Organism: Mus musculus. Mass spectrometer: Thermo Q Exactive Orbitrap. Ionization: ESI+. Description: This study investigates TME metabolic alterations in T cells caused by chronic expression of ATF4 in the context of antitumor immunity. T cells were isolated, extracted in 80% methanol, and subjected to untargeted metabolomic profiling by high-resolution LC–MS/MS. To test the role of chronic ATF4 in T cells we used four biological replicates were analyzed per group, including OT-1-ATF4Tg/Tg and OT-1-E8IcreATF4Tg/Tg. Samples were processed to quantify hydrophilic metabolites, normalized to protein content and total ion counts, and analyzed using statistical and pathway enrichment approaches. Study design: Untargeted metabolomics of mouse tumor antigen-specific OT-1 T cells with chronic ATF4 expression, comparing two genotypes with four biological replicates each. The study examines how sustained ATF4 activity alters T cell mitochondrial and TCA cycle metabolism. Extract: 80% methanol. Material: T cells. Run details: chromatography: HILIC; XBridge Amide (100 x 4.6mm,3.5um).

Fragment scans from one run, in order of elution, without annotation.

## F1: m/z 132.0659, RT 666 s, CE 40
strong (>30%): 86.0964
weak (<5%): 69.0698

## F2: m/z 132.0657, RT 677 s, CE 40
strong (>30%): 86.0964
weak (<5%): 69.0699

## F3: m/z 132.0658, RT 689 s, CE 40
strong (>30%): 86.0964
weak (<5%): 69.0700

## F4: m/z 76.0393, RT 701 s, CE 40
strong (>30%): 58.0653 76.0394
medium (5-30%): 58.5458

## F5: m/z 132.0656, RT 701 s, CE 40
strong (>30%): 86.0964
weak (<5%): 69.0699

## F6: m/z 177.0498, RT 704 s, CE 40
strong (>30%): 56.0857 57.9401 106.2896

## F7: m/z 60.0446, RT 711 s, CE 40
strong (>30%): 57.9859 60.0446

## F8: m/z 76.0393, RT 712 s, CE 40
strong (>30%): 55.3349 58.0653
medium (5-30%): 54.9847

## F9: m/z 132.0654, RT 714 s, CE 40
strong (>30%): 86.0964
weak (<5%): 69.0700

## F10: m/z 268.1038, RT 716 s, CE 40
strong (>30%): 104.9922
medium (5-30%): 62.9819

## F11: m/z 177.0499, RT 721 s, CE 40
strong (>30%): 56.9232 136.0623 154.0890 160.0755

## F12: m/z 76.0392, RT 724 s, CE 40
strong (>30%): 58.0653 61.1326 65.8873

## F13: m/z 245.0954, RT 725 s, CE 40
strong (>30%): 80.9478 104.9923
medium (5-30%): 181.0969

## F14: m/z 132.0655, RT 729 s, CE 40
strong (>30%): 86.0964
weak (<5%): 69.0699

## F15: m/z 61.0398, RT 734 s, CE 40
strong (>30%): 61.0285 61.0399
medium (5-30%): 60.0448 60.2027 61.0479

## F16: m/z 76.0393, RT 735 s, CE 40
strong (>30%): 57.8507 58.0653 58.6382

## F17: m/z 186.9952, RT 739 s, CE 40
strong (>30%): 104.9923
medium (5-30%): 94.0439
weak (<5%): 75.0757 96.1284

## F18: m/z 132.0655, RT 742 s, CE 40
strong (>30%): 86.0964
weak (<5%): 69.0699

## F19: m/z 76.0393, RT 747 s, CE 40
strong (>30%): 62.6232 63.9991

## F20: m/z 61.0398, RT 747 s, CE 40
strong (>30%): 61.0399
medium (5-30%): 50.2164 57.9217

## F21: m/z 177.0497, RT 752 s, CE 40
strong (>30%): 77.0534 146.1819 149.8070 153.9801

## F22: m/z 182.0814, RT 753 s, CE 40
strong (>30%): 50.3487 55.3044 63.4120 67.6563 70.5934 75.9204 153.1386

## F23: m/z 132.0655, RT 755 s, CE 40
strong (>30%): 86.0964
weak (<5%): 69.0700

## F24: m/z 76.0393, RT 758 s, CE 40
strong (>30%): 50.8082 52.7812 53.6601 53.7747

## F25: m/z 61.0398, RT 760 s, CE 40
strong (>30%): 61.0400
medium (5-30%): 50.0639 55.0246 56.6066

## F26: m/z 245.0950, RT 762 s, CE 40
strong (>30%): 80.9478 104.9923
medium (5-30%): 181.0970

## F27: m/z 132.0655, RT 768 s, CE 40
strong (>30%): 86.0964
weak (<5%): 69.0701

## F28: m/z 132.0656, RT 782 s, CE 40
strong (>30%): 86.0964
weak (<5%): 69.0699

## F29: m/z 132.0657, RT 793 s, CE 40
strong (>30%): 86.0964
weak (<5%): 69.0698

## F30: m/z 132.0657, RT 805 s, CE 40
strong (>30%): 86.0964
weak (<5%): 69.0700

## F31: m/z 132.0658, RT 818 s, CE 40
strong (>30%): 86.0964
weak (<5%): 69.0699

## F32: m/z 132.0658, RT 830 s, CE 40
strong (>30%): 86.0964
weak (<5%): 69.0699

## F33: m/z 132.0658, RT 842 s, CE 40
strong (>30%): 86.0964
weak (<5%): 69.0699

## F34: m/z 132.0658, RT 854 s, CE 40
strong (>30%): 86.0964
weak (<5%): 69.0699

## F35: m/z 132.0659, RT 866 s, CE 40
strong (>30%): 86.0964
weak (<5%): 69.0698

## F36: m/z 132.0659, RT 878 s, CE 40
strong (>30%): 86.0964
weak (<5%): 69.0699

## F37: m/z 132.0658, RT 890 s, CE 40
strong (>30%): 86.0963
weak (<5%): 69.0699

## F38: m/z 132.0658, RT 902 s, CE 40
strong (>30%): 86.0964
weak (<5%): 69.0698

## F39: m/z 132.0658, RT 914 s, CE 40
strong (>30%): 86.0964
weak (<5%): 69.0698

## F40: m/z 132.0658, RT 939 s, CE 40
strong (>30%): 86.0964
weak (<5%): 69.0699

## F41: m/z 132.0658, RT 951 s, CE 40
strong (>30%): 86.0964
weak (<5%): 69.0698

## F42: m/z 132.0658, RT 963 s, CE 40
strong (>30%): 86.0964
weak (<5%): 69.0698

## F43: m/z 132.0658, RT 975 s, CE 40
strong (>30%): 86.0964
weak (<5%): 69.0699

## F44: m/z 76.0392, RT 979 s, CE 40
strong (>30%): 58.0654
medium (5-30%): 76.0393

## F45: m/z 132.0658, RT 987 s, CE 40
strong (>30%): 86.0964
weak (<5%): 69.0700

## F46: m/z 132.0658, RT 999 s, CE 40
strong (>30%): 86.0964
weak (<5%): 69.0700

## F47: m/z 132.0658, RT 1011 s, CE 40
strong (>30%): 86.0964
weak (<5%): 69.0699

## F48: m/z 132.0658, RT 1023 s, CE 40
strong (>30%): 86.0964
weak (<5%): 69.0699

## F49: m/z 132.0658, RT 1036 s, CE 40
strong (>30%): 86.0964
weak (<5%): 69.0700

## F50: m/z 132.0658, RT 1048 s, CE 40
strong (>30%): 86.0964
weak (<5%): 69.0699

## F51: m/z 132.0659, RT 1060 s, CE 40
strong (>30%): 86.0964
weak (<5%): 69.0699

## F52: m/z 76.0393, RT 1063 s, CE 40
strong (>30%): 58.0655

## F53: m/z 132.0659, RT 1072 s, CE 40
strong (>30%): 86.0964
weak (<5%): 69.0699

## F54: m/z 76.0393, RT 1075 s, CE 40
strong (>30%): 58.0654
medium (5-30%): 54.6534 55.9990 60.1452 71.5726 76.0392

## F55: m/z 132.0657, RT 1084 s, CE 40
strong (>30%): 86.0964
weak (<5%): 69.0699

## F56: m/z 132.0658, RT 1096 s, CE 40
strong (>30%): 86.0964
weak (<5%): 69.0699

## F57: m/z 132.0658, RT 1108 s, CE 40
strong (>30%): 86.0964
weak (<5%): 69.0698

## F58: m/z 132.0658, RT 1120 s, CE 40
strong (>30%): 86.0964
weak (<5%): 69.0699

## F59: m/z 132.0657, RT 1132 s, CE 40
strong (>30%): 86.0964
weak (<5%): 69.0699

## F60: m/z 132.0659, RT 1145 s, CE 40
strong (>30%): 86.0964
weak (<5%): 69.0699
